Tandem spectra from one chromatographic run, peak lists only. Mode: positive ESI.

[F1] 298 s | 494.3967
S above 50% of base peak: 494.4037
M 15-50%: 212.2370
W below 15%: 89.0617 117.0920 213.2370 233.1441 256.2674 401.2279 408.6779 479.2374

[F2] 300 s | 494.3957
S above 50% of base peak: 87.0447 165.1007 177.1117 191.1537 201.1293 213.2370 262.1067 291.1663 328.6549 413.7246

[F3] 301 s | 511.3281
S above 50% of base peak: 167.0998 189.1114 228.1244 231.2457 297.1765 418.8029 473.3494 508.4149 508.8392 509.4297

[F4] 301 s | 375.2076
S above 50% of base peak: 334.0984 367.2288 373.1922
M 15-50%: 121.1023 151.1210 172.9405 205.1650 239.9744 271.1536 314.2602

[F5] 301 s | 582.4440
S above 50% of base peak: 95.0493 193.0569 212.2385 225.1277 231.2503 319.1528 375.2098 376.2192 417.2324 579.2608

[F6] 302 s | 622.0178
S above 50% of base peak: 80.9505 230.1420 274.9317 320.1331 325.1237 331.9562 375.2173 473.2933 540.0045 546.4906

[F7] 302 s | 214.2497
S above 50% of base peak: 214.2523
W below 15%: 173.9607 195.1307

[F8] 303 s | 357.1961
S above 50% of base peak: 175.1133 197.1107 201.1271 204.9812 237.0788 253.0629 286.0318 340.2833 355.2206 355.2780

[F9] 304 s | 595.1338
S above 50% of base peak: 193.0499 237.0768 385.0918 577.1345
M 15-50%: 149.0237 341.0694 386.0939 429.1152 578.1375
W below 15%: 194.0511

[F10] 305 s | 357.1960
S above 50% of base peak: 339.1914
M 15-50%: 163.1544 193.0481 237.0785 326.0565 339.2244
W below 15%: 103.0420 189.0631 318.2248 355.1800

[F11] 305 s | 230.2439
S above 50% of base peak: 149.0968 155.1481
M 15-50%: 95.0831 144.1132

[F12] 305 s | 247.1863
S above 50% of base peak: 155.1420 229.1810
W below 15%: 75.0461 81.0711 95.0882 156.1482 173.1518 230.1833

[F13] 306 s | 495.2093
S above 50% of base peak: 291.1345 319.1351 337.1414 338.1453 357.1482 455.2063 475.2143
M 15-50%: 221.0982 235.1152 397.1638

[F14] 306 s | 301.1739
S above 50% of base peak: 147.0874 255.1766 256.1792
M 15-50%: 131.0861 133.0646 137.0925 185.1010 253.1969 255.2125 295.1120

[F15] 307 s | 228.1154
S above 50% of base peak: 158.1315 174.0954 184.0863 204.9638
M 15-50%: 149.1308

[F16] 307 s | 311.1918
S above 50% of base peak: 143.0115
M 15-50%: 98.9852
W below 15%: 85.1006 137.0928 141.1668 153.1607 237.2453 269.1726 271.2720 275.2058

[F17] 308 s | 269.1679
S above 50% of base peak: 95.0910 111.1143 117.0723 165.0751 170.1186 171.1186 207.2069 226.0925 249.1532
M 15-50%: 254.0986

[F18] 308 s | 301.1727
S above 50% of base peak: 123.1148 201.1662 208.1185 215.1099 240.2374 255.2071 257.2309 283.1847 301.1686
M 15-50%: 92.0609

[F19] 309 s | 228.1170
S above 50% of base peak: 118.9432 178.0799 207.0096 223.9849

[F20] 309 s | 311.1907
S above 50% of base peak: 143.0104
M 15-50%: 143.9928 183.1436 254.1116 283.1704 284.0917 293.1528 293.9981 295.2231
W below 15%: 227.9649

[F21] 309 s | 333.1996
S above 50% of base peak: 271.2048 315.2284 333.2015
M 15-50%: 253.1985 273.1856 286.2212 287.1888 289.1875 289.2129 317.2070

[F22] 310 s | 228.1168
S above 50% of base peak: 93.0823 146.9960 163.9349 163.9685 185.8810 214.0995

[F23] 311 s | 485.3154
S above 50% of base peak: 101.0606 159.1236 214.1444 227.1750 301.1291 372.1906 429.1832 444.1704 467.3196 483.2997

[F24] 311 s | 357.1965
S above 50% of base peak: 339.1920
M 15-50%: 317.2115
W below 15%: 85.0311 98.9946 122.1034 161.1282 189.0313 295.2204 315.1782 340.1992

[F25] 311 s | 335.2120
S above 50% of base peak: 273.2219 317.2155
M 15-50%: 147.1187 173.1333 197.1293 199.1509 265.0689 271.2035 272.2115 326.7141

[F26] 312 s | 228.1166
S above 50% of base peak: 115.0357 144.9877 162.1047 209.9208

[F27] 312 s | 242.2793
S above 50% of base peak: 109.0997 122.1049 185.1922 201.9993 225.2759 236.9675

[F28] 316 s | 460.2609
S above 50% of base peak: 119.0862 415.2118
M 15-50%: 135.0813 281.1370 416.2130
W below 15%: 133.0842 136.0799 163.1484 268.2199 415.1565

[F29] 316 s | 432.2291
S above 50% of base peak: 119.0858 135.0824 415.2096
M 15-50%: 281.1391 369.2814 415.2854 416.2146
W below 15%: 135.0533 380.2475 417.2150

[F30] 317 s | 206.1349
S above 50% of base peak: 188.1257
M 15-50%: 124.9589 130.1210 170.1216 189.1322

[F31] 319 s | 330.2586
S above 50% of base peak: 91.0535 195.1372 277.2187 287.2010
M 15-50%: 120.9532 135.1168 172.1077 233.1118 275.2316 295.1837

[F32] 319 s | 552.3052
S above 50% of base peak: 174.1298 472.3578 550.6312
M 15-50%: 89.0568 101.0603 115.0757 291.1064 469.4251 473.3608 550.2698

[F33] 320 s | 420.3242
S above 50% of base peak: 270.2414 314.2712 402.3215
M 15-50%: 271.2474 358.2943 420.3298
W below 15%: 238.1636 315.2736 359.3080 403.3223

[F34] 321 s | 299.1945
S above 50% of base peak: 253.1953
W below 15%: 155.0864 159.1173 173.1295 187.1497 197.1363 211.1466 212.1527 254.2013 281.1874

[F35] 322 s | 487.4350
S above 50% of base peak: 244.2277
M 15-50%: 133.0614 193.1186 207.1816 215.1396 227.1991 235.1737 249.1403 276.1995 469.3257

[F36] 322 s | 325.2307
S above 50% of base peak: 243.2108 261.2244 279.2279
M 15-50%: 113.0997 203.1789 204.1782 221.1528 307.2282 308.2179 323.2140

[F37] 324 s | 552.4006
S above 50% of base peak: 226.2168 358.2935 402.3245 446.3465 552.4060
M 15-50%: 252.2262 359.2990 403.3196 447.3510 550.7936

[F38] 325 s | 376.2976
S above 50% of base peak: 226.2163
W below 15%: 227.2200

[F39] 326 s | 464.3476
S above 50% of base peak: 226.2162
M 15-50%: 227.2184
W below 15%: 157.1243 282.1856 420.3338

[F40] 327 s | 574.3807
S above 50% of base peak: 289.1446 311.1249 574.3875
M 15-50%: 160.1090 291.1470 331.1756 362.1996 397.2103 449.2996 520.3867

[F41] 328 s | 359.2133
S above 50% of base peak: 341.2097
M 15-50%: 139.1144 185.1389 226.0268 256.2167 295.1713 301.2137 313.1864 342.2104 357.2029

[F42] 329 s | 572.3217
S above 50% of base peak: 289.1456
M 15-50%: 110.0710 120.9597 131.1162 161.1345 264.0533 290.1673 291.1432 330.1711 337.2723

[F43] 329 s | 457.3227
S above 50% of base peak: 393.3132 411.3253 457.3257
M 15-50%: 187.1507 189.1641 201.1659 223.1653 247.1717 412.3298 439.3186

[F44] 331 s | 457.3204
S above 50% of base peak: 187.1479 441.3052 457.3272
M 15-50%: 149.1353 162.1737 213.1594 393.2738 395.2818 411.3219 442.2939

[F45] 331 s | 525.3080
S above 50% of base peak: 133.0858 154.1110 183.0647 191.1095 217.1050 445.3129 451.3775 481.2950 482.3021 507.3066

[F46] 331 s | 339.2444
S above 50% of base peak: 109.1035 222.1211 234.0946 243.1754 255.2152 263.1033 265.1247 271.1389 299.1614 322.2906

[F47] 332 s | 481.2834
S above 50% of base peak: 85.0289 133.0934 169.0953 280.2642 299.0978 337.2760 401.3027
M 15-50%: 190.1639 193.0902 311.1352

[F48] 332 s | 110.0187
S above 50% of base peak: 110.0224
M 15-50%: 90.0083 99.0130 100.0097 102.0132
W below 15%: 99.1120

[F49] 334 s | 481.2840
S above 50% of base peak: 337.2697 481.2841
M 15-50%: 163.1527 177.1200 278.1939 338.2780 355.0547 368.1746 372.2314 443.3173

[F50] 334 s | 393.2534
S above 50% of base peak: 173.1281 187.1580 204.1475 227.1774 253.2169 259.2249 270.0211 294.2313 297.1357 391.2252

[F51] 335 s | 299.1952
S above 50% of base peak: 253.1953
M 15-50%: 211.1496 254.1971
W below 15%: 155.0850 173.1355 197.1332 281.1887 282.1920

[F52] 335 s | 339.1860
S above 50% of base peak: 321.1819
W below 15%: 149.9422 163.1494 173.0970 257.2279 273.2281 278.2110 305.2494 321.2353 322.1858

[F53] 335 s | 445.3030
S above 50% of base peak: 443.3130
M 15-50%: 131.0402 133.0861 223.0631 305.1583 324.7401 381.1251 394.2127 426.3293 442.3162

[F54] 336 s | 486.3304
S above 50% of base peak: 484.3774
M 15-50%: 145.0842 228.1282 237.1645 254.2502 299.2126 358.2826 359.1712 400.2401 467.3693

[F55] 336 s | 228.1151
S above 50% of base peak: 149.1318 151.1093 175.1456
M 15-50%: 120.1406 159.0940

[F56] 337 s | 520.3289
S above 50% of base peak: 184.0738
M 15-50%: 226.2168 328.2507 337.2684 481.3064
W below 15%: 228.1208 231.1723 321.2234 455.3186 500.8100

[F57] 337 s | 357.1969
S above 50% of base peak: 159.0864 187.0247 226.2025 232.7861 256.2126 285.1662 314.1823 339.2197 355.0161 355.2590

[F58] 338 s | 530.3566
S above 50% of base peak: 530.3639
W below 15%: 89.0594 187.1523 473.3828 511.3839 527.3263 527.4013 527.8336 528.3787 528.4133

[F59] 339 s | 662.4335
S above 50% of base peak: 133.0905 159.0600 254.2604 281.0862 287.1953 315.2317 356.2272 361.2373 474.3156 534.3641

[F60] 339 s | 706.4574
S above 50% of base peak: 146.0996 191.9203 249.0637 279.2009 349.1615 387.2439 395.2811 401.1750 704.4285 704.4980

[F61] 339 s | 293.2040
S above 50% of base peak: 150.0874 229.1916 247.2065 274.2211
M 15-50%: 95.0886 147.1137 151.1080 189.1151 245.1932 291.1840

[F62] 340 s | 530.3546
S above 50% of base peak: 89.0586 227.1208 228.1211 239.1356 301.1492 341.1608 391.9123 470.3401 526.6453 528.3644

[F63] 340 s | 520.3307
S above 50% of base peak: 184.0740
W below 15%: 104.1078 207.1734 228.1150 258.1025 459.3631

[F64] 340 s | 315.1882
S above 50% of base peak: 187.1124
W below 15%: 147.0810 171.0822 185.1297 199.1125 213.1287 227.1422 251.1811 269.1907 273.1437

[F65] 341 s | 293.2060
S above 50% of base peak: 293.2086
M 15-50%: 221.0410 261.1947 276.0988
W below 15%: 136.0434 156.1133 176.1588 237.1453 263.1980 277.2086

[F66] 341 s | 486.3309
S above 50% of base peak: 228.1281 484.3859
M 15-50%: 175.1452 188.0975 280.2028 405.1039 409.1202 453.7229 483.2841 483.3173

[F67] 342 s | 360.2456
S above 50% of base peak: 187.1105 255.2459 256.2256 315.2007 318.3039 344.2867 360.2468
M 15-50%: 137.0968 171.1200 345.2753

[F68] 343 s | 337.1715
S above 50% of base peak: 271.2097 289.2166 317.2096
M 15-50%: 135.0826 168.1124 173.1375 201.1278 213.1228 301.2104 318.2141

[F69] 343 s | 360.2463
S above 50% of base peak: 135.1169 227.1001 228.1608 243.1379 256.2311 316.1934 358.2196
M 15-50%: 188.1111 325.2248 329.2119

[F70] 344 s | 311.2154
S above 50% of base peak: 293.2113
M 15-50%: 91.0582 100.0848 211.1333 212.1350 247.1020 247.2085 267.1815 275.1942 294.2117

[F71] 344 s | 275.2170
S above 50% of base peak: 183.1757 257.2112
M 15-50%: 258.2144
W below 15%: 95.0882 109.1023 184.1792 201.1862

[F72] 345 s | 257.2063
S above 50% of base peak: 109.1047 238.2297
M 15-50%: 86.1047 95.0881 97.0997 149.1343 201.1862 240.2650 243.2128 255.2313

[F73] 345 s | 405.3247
S above 50% of base peak: 212.2381 255.2415 362.3244
M 15-50%: 95.0875 169.1059 265.2029 285.1478 303.1600 327.2513 363.3202

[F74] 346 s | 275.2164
S above 50% of base peak: 183.1749 257.2097
W below 15%: 95.0875 184.1790 201.1809 258.2130 273.2227 275.2156

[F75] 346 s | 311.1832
S above 50% of base peak: 85.1040 142.9999
M 15-50%: 99.1184 113.1292 127.1505 169.1904 184.0304 237.1985 293.2099 295.2229

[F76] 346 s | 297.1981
S above 50% of base peak: 297.2019
M 15-50%: 97.1028 162.1005 228.0935 238.2269 239.1212 254.2808 255.2397 279.1735 279.2310

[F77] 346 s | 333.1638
S above 50% of base peak: 253.2150
M 15-50%: 255.2306 294.2432 317.2097
W below 15%: 109.1063 153.0378 203.1728 254.2160 255.1920 331.2677

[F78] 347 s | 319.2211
S above 50% of base peak: 319.2258
M 15-50%: 271.2050 273.2220 317.2115
W below 15%: 147.1172 253.1939 255.2106 274.2214 299.2003 301.2153

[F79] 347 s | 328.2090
S above 50% of base peak: 231.2345 248.2573
M 15-50%: 169.2012 176.9882 212.0848 221.1537 249.2789 289.1723 293.1841 326.3244

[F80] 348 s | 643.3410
S above 50% of base peak: 253.2127
M 15-50%: 254.2199
W below 15%: 101.0602 147.1016 167.0630 217.1512 333.1711 374.1960

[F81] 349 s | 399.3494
S above 50% of base peak: 296.2932
M 15-50%: 297.2964

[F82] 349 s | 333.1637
S above 50% of base peak: 253.2119
M 15-50%: 270.2468 289.2182 299.2047 317.2065 331.2173
W below 15%: 203.1406 257.2082 271.2029 294.2326

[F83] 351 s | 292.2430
S above 50% of base peak: 257.2130 275.2227
M 15-50%: 183.1757
W below 15%: 95.0852 109.1014 184.1800 201.1902 223.0479 258.2147 276.2237

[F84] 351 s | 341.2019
S above 50% of base peak: 143.0068 323.2002 339.1951 339.2235
M 15-50%: 95.0912 193.1171 282.3217 306.2750 325.1811 339.2879

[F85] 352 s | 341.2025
S above 50% of base peak: 323.1971
M 15-50%: 98.9880 153.0050 177.1649 289.1437 307.0571 313.1364 322.2330 325.2518 337.6830

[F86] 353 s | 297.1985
S above 50% of base peak: 95.0867 159.0633 171.0822 235.2035 243.1354 257.2455 277.2157 295.2180
M 15-50%: 155.1423 181.1211

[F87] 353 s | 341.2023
S above 50% of base peak: 323.1979 341.2068
M 15-50%: 324.1940 339.1889
W below 15%: 103.0577 125.0994 203.0962 297.2690 311.2073 325.1656

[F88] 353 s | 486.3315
S above 50% of base peak: 486.3382
M 15-50%: 133.0906 407.3322
W below 15%: 117.0891 166.0887 177.1091 187.1119 239.1458 381.3167 483.2953

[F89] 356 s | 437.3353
S above 50% of base peak: 355.2820 435.2349 437.3390
M 15-50%: 95.0875 140.0647 149.1359 177.1091 203.8182 297.2510 377.1929

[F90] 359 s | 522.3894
S above 50% of base peak: 240.2316
M 15-50%: 241.2345
W below 15%: 478.3731

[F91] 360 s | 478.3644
S above 50% of base peak: 240.2320
W below 15%: 241.2351 434.3475 450.3775

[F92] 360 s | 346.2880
S above 50% of base peak: 240.2318
M 15-50%: 241.2358
W below 15%: 212.2389 318.3008

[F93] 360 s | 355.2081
S above 50% of base peak: 107.0712
M 15-50%: 187.0281 275.2584
W below 15%: 89.0605 108.0750 228.0539

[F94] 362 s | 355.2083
S above 50% of base peak: 107.0708
M 15-50%: 187.0271 275.2581
W below 15%: 89.0592 108.0744 228.0510 254.2468

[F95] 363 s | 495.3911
S above 50% of base peak: 254.2479
M 15-50%: 240.2327 255.2520 478.3742 493.3934
W below 15%: 256.2532 373.2031 448.3658 479.3736 492.3830

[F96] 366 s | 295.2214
S above 50% of base peak: 179.1435 277.2165
W below 15%: 135.1176 149.1325 151.1186 161.1355 177.1283 180.1487 189.1267 278.2174

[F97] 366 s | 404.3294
S above 50% of base peak: 254.2479
M 15-50%: 255.2495

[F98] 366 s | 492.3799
S above 50% of base peak: 254.2471
M 15-50%: 255.2511 373.2007 453.1607
W below 15%: 365.3563 408.3746 409.3773 414.2360 454.1635 455.1590

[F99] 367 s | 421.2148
S above 50% of base peak: 341.2674
M 15-50%: 342.2657
W below 15%: 89.0598 123.0392 152.1003 227.1279 255.1610 277.2226 336.8648 383.2262

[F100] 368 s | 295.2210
S above 50% of base peak: 277.2173
M 15-50%: 99.0816 179.1459 278.2231
W below 15%: 105.0695 107.0847 161.1370 163.1103 165.0914 241.1959

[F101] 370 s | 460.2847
S above 50% of base peak: 363.3103
M 15-50%: 364.3135 380.3344
W below 15%: 133.0870 177.1121 195.1205

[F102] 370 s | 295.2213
S above 50% of base peak: 277.2165
M 15-50%: 278.2177
W below 15%: 93.0727 109.1060 151.1121 163.1492 207.1386 295.2248

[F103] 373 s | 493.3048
S above 50% of base peak: 177.1172 229.2163
M 15-50%: 87.0827 133.0880 144.1361 171.1731 185.1910 215.1983 240.2293 441.2781

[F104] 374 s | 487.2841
S above 50% of base peak: 407.3371
M 15-50%: 408.3395
W below 15%: 133.0869 239.1499

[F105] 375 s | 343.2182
S above 50% of base peak: 325.2144
M 15-50%: 326.2160 343.2232
W below 15%: 122.9924 204.1257 325.1604 327.2160 341.1479

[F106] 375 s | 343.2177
S above 50% of base peak: 325.2145
M 15-50%: 326.2125
W below 15%: 141.0704 193.1246 341.2010 341.2633

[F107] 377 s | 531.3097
S above 50% of base peak: 451.3629
M 15-50%: 452.3671
W below 15%: 89.0605 133.0869 177.1108 257.2486 283.1769

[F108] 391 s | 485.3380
S above 50% of base peak: 133.0867 359.2050
M 15-50%: 177.1131 247.2078 291.2297 360.2106
W below 15%: 89.0594 121.0662 165.0913 441.3228

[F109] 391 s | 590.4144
S above 50% of base peak: 573.3981
M 15-50%: 133.0865 247.2041 291.2302 574.4022
W below 15%: 89.0612 121.0663 165.0903 177.1104 587.3888

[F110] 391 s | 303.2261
S above 50% of base peak: 133.1021 159.1163 173.1315 301.2156
M 15-50%: 109.1004 160.1207 174.1358 193.1221 255.2108 257.2247

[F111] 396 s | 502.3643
S above 50% of base peak: 485.3436 502.3703
M 15-50%: 247.2074 359.2061 486.3488 499.3400 500.3515
W below 15%: 177.1143 221.1392 291.2297

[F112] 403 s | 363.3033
S above 50% of base peak: 195.1228
M 15-50%: 89.0608 133.0873 177.1145 257.2486
W below 15%: 107.0767 113.1351 151.1070 177.1436 196.1265

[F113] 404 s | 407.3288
S above 50% of base peak: 407.3316
M 15-50%: 80.9471 121.0638 133.0883 177.1127 213.2195 239.1495 259.1559 363.3073 363.3445

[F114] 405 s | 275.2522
S above 50% of base peak: 107.0702
M 15-50%: 89.0613 107.9673 108.0762 213.2263
W below 15%: 246.1444

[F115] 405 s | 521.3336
S above 50% of base peak: 519.3334 519.8334
M 15-50%: 282.2808
W below 15%: 113.0600 133.0884 147.1033 177.1144 185.1567 199.1311 298.3440

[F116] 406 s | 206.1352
S above 50% of base peak: 206.1385
M 15-50%: 170.1163
W below 15%: 102.0530 152.1061 160.1353 163.1132 188.1277 189.1357 200.9803

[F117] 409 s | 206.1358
S above 50% of base peak: 206.1373
W below 15%: 102.0558 160.1301 165.1124 170.1194 187.1003 187.1362 188.1285 189.1258

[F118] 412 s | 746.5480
S above 50% of base peak: 133.0856 177.1156 744.4716 744.8752
M 15-50%: 425.2110 442.2779 547.3314 548.3338 729.5455 743.3970

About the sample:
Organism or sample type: Homo sapiens
Instrument: maXis
Preparation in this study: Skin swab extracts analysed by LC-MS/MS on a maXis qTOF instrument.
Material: skin swab extract
Dataset: skin swabs
